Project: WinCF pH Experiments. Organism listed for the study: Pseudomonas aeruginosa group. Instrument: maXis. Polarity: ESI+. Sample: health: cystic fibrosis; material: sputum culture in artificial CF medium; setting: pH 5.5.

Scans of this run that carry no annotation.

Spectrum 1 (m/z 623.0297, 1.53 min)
251.0705 (318)
393.9646 (417)
408.1159 (318)
438.8180 (294)
477.9825 (370)
496.0167 (303)
540.0094 (1000)
557.9385 (303)
558.0139 (493)
623.0307 (967)

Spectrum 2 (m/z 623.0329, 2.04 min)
116.9765 (202)
132.9838 (229)
331.9539 (192)
350.9454 (195)
413.9965 (192)
478.0052 (279)
487.0891 (239)
539.9500 (300)
540.0157 (542)
623.0308 (1000)

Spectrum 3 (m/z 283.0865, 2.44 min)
111.1074 (165)
115.0814 (138)
120.0839 (154)
123.1176 (148)
129.1018 (144)
136.0617 (1000)
137.0463 (263)
137.0695 (158)
138.0674 (163)
224.8930 (144)

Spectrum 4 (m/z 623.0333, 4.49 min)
186.0979 (280)
202.9925 (280)
221.9160 (275)
235.1088 (275)
248.1155 (263)
283.2036 (292)
410.1747 (297)
540.0023 (1000)
558.0197 (292)
623.0336 (881)

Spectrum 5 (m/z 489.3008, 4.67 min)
119.0886 (321)
340.2775 (369)
413.2686 (1000)
413.3612 (353)
414.2739 (792)
429.0349 (348)
432.2731 (364)
469.0449 (417)
470.2823 (417)
489.3051 (893)

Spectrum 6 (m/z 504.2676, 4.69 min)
139.0809 (122)
203.1770 (125)
227.1347 (146)
262.1837 (127)
305.0592 (148)
413.7177 (118)
486.2505 (247)
486.3190 (148)
490.0021 (118)
504.2695 (1000)

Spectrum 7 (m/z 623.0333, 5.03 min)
113.0690 (302)
115.0837 (345)
291.9988 (280)
309.2292 (319)
355.2410 (293)
400.8968 (319)
461.9428 (345)
477.9879 (319)
540.0021 (586)
623.0373 (1000)

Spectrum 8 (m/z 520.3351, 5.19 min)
104.1072 (109)
105.0325 (76)
139.0757 (77)
142.9361 (76)
175.0379 (72)
184.0729 (1000)
185.0753 (124)
258.1110 (78)
355.2209 (72)
362.2499 (72)

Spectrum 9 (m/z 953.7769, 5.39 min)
288.2899 (1000)
289.2892 (296)
303.2389 (192)
367.7497 (147)
401.1948 (120)
409.8811 (190)
423.1626 (120)
470.2805 (151)
523.1124 (126)
537.1259 (124)

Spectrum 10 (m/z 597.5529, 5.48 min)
146.9818 (66)
152.0567 (59)
288.2905 (108)
310.2719 (1000)
310.3190 (53)
311.2776 (295)
312.2783 (85)
337.2762 (75)
386.0901 (55)
530.2460 (52)

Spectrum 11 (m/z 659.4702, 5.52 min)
145.0486 (110)
243.8635 (147)
244.2643 (1000)
245.2687 (456)
245.8978 (121)
288.2912 (101)
290.2994 (110)
330.1347 (107)
405.2265 (110)
622.0295 (118)

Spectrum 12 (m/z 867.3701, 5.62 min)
65.9687 (73)
104.1119 (63)
362.1523 (55)
397.1875 (57)
452.9588 (60)
453.1668 (1000)
453.2466 (57)
454.1702 (321)
455.1707 (140)
457.2162 (58)

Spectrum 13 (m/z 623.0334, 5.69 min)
247.0370 (399)
307.1948 (490)
319.2290 (451)
363.2849 (457)
378.6750 (464)
419.0272 (418)
492.0020 (477)
540.0054 (1000)
559.9185 (464)
623.0372 (823)

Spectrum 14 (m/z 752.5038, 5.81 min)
104.1045 (133)
164.9198 (142)
280.2384 (150)
337.2704 (170)
340.3731 (133)
389.3050 (146)
437.1973 (1000)
438.1975 (228)
439.2031 (170)
441.9397 (144)

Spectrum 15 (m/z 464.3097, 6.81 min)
98.9865 (238)
155.0097 (156)
235.1701 (172)
261.1803 (145)
270.2899 (141)
294.3161 (1000)
295.3240 (172)
312.3271 (229)
392.2928 (193)
464.3038 (628)

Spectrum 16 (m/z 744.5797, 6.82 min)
133.0870 (61)
184.0723 (1000)
184.1212 (74)
184.1482 (76)
185.0771 (124)
216.0598 (64)
267.2643 (86)
603.5349 (81)
605.5528 (161)
606.5752 (64)

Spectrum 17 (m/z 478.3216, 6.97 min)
103.0579 (70)
158.0892 (73)
166.0984 (67)
176.0709 (63)
191.1265 (70)
285.1373 (90)
329.2138 (71)
378.2879 (78)
423.3153 (130)
478.3246 (1000)

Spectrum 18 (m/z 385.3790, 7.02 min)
95.0549 (129)
99.0476 (133)
100.0730 (219)
121.0606 (131)
129.0205 (151)
285.1370 (166)
287.2791 (129)
324.3263 (1000)
325.3262 (527)
366.3725 (174)

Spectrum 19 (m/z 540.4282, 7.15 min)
104.1086 (196)
111.1199 (230)
184.0724 (191)
207.1340 (213)
270.2792 (1000)
271.2779 (335)
288.2896 (198)
297.1662 (328)
478.3292 (226)
540.4230 (552)

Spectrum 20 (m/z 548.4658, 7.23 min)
119.0845 (225)
133.0858 (203)
184.0733 (148)
219.1774 (527)
220.1773 (158)
270.2789 (1000)
270.3142 (260)
271.2814 (211)
293.2563 (115)
548.4688 (566)

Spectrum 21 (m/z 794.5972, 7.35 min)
155.0374 (70)
184.0732 (1000)
184.1157 (81)
185.0771 (148)
186.0791 (67)
605.5598 (114)
606.5508 (248)
607.5655 (90)
733.5137 (88)
735.5300 (74)

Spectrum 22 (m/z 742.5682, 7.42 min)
184.0728 (1000)
185.0787 (142)
337.2654 (50)
603.5341 (120)
604.5403 (70)
605.5544 (72)

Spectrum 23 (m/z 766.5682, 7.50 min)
81.8903 (58)
184.0742 (1000)
185.0747 (255)
186.0789 (132)
623.4917 (90)
707.4617 (75)
707.5006 (74)
708.4999 (95)
709.5001 (81)
766.5688 (87)

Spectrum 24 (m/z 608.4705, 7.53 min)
104.1041 (427)
136.0642 (148)
140.1450 (146)
180.1433 (158)
184.0745 (1000)
331.2342 (179)
353.2596 (162)
354.3017 (151)
405.2032 (151)
608.4671 (309)

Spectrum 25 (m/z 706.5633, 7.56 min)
184.0265 (134)
184.0733 (1000)
185.0782 (169)
350.2907 (132)
353.2709 (136)
379.2791 (255)
563.5408 (157)
564.5256 (335)
565.5301 (137)
566.5513 (223)

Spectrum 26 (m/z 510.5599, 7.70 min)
113.0688 (158)
184.0752 (162)
201.0658 (158)
254.2826 (263)
258.2731 (257)
282.3172 (216)
348.6626 (171)
451.3286 (302)
452.3413 (197)
510.5564 (1000)

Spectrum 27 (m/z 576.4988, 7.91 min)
140.1493 (114)
184.0751 (130)
187.1080 (126)
219.1737 (601)
220.1842 (128)
298.3091 (697)
299.3124 (132)
337.2023 (116)
339.2155 (122)
576.5038 (1000)

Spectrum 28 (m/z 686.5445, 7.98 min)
133.0829 (208)
184.0736 (1000)
185.0771 (115)
211.2486 (167)
265.1630 (81)
318.2282 (81)
327.2196 (89)
328.2308 (101)
372.3018 (92)
548.4821 (93)

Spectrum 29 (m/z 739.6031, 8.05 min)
146.9812 (46)
184.0733 (1000)
185.0754 (123)
186.0806 (94)
381.2963 (335)
382.3001 (130)
599.5092 (54)
603.5391 (74)
735.5474 (42)

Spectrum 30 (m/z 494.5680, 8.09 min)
131.0680 (149)
140.0794 (117)
154.0545 (133)
154.1334 (119)
184.0710 (133)
195.1188 (133)
201.1708 (131)
268.2964 (159)
270.3385 (133)
494.5630 (1000)

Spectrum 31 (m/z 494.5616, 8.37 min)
132.0977 (152)
140.0615 (132)
150.1019 (134)
242.2789 (168)
268.3075 (136)
272.3339 (174)
286.3123 (136)
372.2872 (136)
466.4504 (183)
494.5669 (1000)

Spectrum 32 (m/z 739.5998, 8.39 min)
184.0714 (280)
185.0754 (75)
381.2949 (1000)
382.2981 (216)

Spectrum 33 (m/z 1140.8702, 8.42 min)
184.0775 (172)
756.5538 (218)
760.5727 (178)
780.5599 (270)
781.5650 (247)
782.5608 (1000)
782.6660 (249)
783.5677 (884)
784.5659 (251)
784.5991 (322)

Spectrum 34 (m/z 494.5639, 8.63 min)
110.1077 (98)
124.1138 (104)
178.1121 (94)
184.0754 (126)
244.2699 (92)
268.3159 (100)
313.1793 (91)
449.1407 (103)
492.5195 (89)
494.5627 (1000)

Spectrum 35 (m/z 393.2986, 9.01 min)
110.0893 (53)
121.0319 (101)
124.9972 (78)
133.1005 (57)
149.0218 (1000)
149.0981 (54)
150.0286 (170)
151.1171 (62)
167.0371 (54)
265.2788 (58)

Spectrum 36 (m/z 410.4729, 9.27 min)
123.1178 (117)
125.0108 (113)
184.0710 (320)
186.2204 (112)
203.1855 (123)
242.2878 (132)
264.2587 (106)
315.2001 (104)
356.3284 (108)
410.4693 (1000)

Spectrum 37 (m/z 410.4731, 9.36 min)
91.0497 (122)
154.0368 (147)
184.0740 (176)
186.2299 (181)
264.2686 (129)
270.3246 (141)
324.2633 (127)
372.8720 (145)
408.3860 (230)
410.4697 (1000)

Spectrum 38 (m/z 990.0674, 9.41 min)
329.9937 (90)
475.8751 (75)
507.3929 (105)
508.5919 (89)
510.5589 (1000)
511.5662 (478)
512.5758 (81)
515.6112 (75)
558.4183 (85)
794.6033 (77)

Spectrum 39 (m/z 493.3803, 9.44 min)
242.2827 (203)
405.3296 (931)
406.3183 (239)
433.3237 (1000)
434.3218 (272)
435.3127 (231)
451.3299 (395)
452.3325 (261)
478.5235 (272)
478.5535 (281)

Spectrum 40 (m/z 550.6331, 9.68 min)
307.1097 (190)
363.1738 (414)
364.1798 (154)
419.2376 (257)
420.2410 (140)
475.3015 (120)
492.5522 (110)
497.2825 (377)
498.2883 (103)
550.6312 (1000)

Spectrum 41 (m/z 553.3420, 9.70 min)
441.2248 (213)
492.5541 (139)
497.2780 (662)
498.2827 (350)
499.2937 (194)
510.5526 (122)
518.5465 (108)
550.6266 (1000)
551.5370 (114)
551.6342 (659)

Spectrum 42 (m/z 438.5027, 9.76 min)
111.0574 (101)
132.0778 (90)
132.1075 (132)
159.1208 (86)
186.2242 (105)
213.1917 (91)
242.2771 (116)
243.2837 (91)
277.2515 (137)
438.5086 (1000)

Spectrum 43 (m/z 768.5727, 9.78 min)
164.0080 (193)
184.0741 (1000)
185.0729 (88)
186.0853 (81)
480.5134 (132)
482.5129 (86)
625.5165 (93)
707.4817 (144)
711.5093 (86)
725.5068 (100)

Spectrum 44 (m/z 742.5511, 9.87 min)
164.0082 (115)
177.1082 (83)
184.0723 (1000)
601.5168 (162)
602.5257 (76)
603.5257 (97)
605.5550 (168)
738.5367 (85)
739.5321 (70)
739.7872 (96)

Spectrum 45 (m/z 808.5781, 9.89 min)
146.9776 (187)
184.0733 (1000)
185.0767 (184)
207.9966 (172)
339.2798 (95)
361.2513 (116)
369.3439 (90)
510.5563 (111)
749.5062 (103)
806.5493 (131)

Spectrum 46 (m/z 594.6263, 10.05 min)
148.9796 (136)
264.2704 (1000)
265.2712 (304)
266.2834 (165)
282.2756 (239)
282.3234 (146)
283.2830 (188)
292.2879 (170)
308.2931 (137)
327.3453 (173)

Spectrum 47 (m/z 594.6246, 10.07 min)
237.2372 (85)
252.2693 (168)
264.2677 (1000)
265.2663 (303)
282.2823 (182)
283.2771 (105)
520.5856 (83)
546.5769 (107)
591.5460 (101)
592.5390 (93)

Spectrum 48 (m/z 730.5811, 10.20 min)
124.0920 (173)
184.0731 (1000)
265.2495 (158)
337.2711 (534)
339.2935 (390)
340.2910 (376)
392.2919 (182)
510.5457 (155)
510.5799 (174)
591.5695 (197)

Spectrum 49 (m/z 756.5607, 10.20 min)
111.1186 (99)
125.1381 (106)
146.9830 (218)
184.0736 (1000)
265.2742 (96)
339.2942 (117)
362.2605 (97)
573.4944 (99)
697.4814 (149)
752.8165 (164)

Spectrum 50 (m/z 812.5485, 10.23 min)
132.0978 (161)
146.9810 (149)
184.0723 (1000)
207.9963 (656)
403.4307 (137)
510.5592 (181)
616.5927 (200)
634.5905 (189)
809.5778 (134)
810.6016 (141)

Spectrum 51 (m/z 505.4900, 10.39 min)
124.0932 (516)
205.1498 (570)
207.1648 (492)
215.1689 (625)
254.3036 (742)
256.2916 (648)
282.3469 (828)
284.3245 (523)
492.5974 (672)
503.4143 (1000)

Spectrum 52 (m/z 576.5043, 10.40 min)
166.1005 (118)
173.1418 (111)
174.1240 (109)
268.2760 (118)
282.3179 (184)
520.5973 (161)
536.5742 (114)
539.6003 (118)
573.5479 (108)
576.5015 (1000)

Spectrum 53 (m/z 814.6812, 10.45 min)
184.0748 (1000)
207.9999 (280)
264.2696 (368)
265.2793 (153)
352.3534 (153)
370.3790 (157)
616.6147 (547)
634.6122 (178)
635.6136 (149)
796.6724 (150)

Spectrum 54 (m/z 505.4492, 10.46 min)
84.8675 (562)
105.0886 (649)
124.0855 (965)
250.2592 (640)
284.2981 (693)
457.4158 (860)
478.0670 (605)
492.5534 (842)
503.3179 (658)
503.4076 (1000)

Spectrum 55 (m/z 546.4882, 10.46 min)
95.0907 (586)
124.0880 (596)
128.0751 (666)
133.1041 (596)
195.1752 (616)
254.2515 (677)
355.2794 (596)
425.4797 (616)
543.5618 (990)
544.5750 (1000)

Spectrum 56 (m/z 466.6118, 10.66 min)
95.0999 (942)
171.1704 (841)
242.2974 (971)
258.1707 (870)
265.1485 (797)
281.1371 (1000)
325.2126 (812)
380.3991 (826)
426.4256 (797)
464.4195 (855)

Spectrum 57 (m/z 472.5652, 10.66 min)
97.1150 (78)
113.9922 (109)
121.1192 (75)
127.0938 (90)
189.2036 (83)
232.1551 (88)
303.3483 (78)
342.2802 (77)
442.4430 (77)
472.5658 (1000)

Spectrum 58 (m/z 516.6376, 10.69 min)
78.0279 (139)
171.1579 (120)
264.3314 (124)
265.3217 (103)
325.2348 (107)
355.3505 (103)
472.4206 (107)
503.7314 (107)
513.6852 (357)
514.6629 (1000)

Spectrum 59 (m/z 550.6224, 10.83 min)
270.2799 (458)
282.3164 (196)
283.2625 (282)
298.3108 (509)
311.2925 (350)
492.5478 (560)
493.5526 (364)
510.5573 (628)
548.6151 (262)
550.6224 (1000)

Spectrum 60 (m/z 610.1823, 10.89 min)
221.0852 (220)
264.2629 (288)
282.3158 (357)
285.0111 (458)
299.0605 (209)
300.0683 (211)
337.2911 (234)
355.0688 (1000)
356.0700 (416)
357.0669 (225)
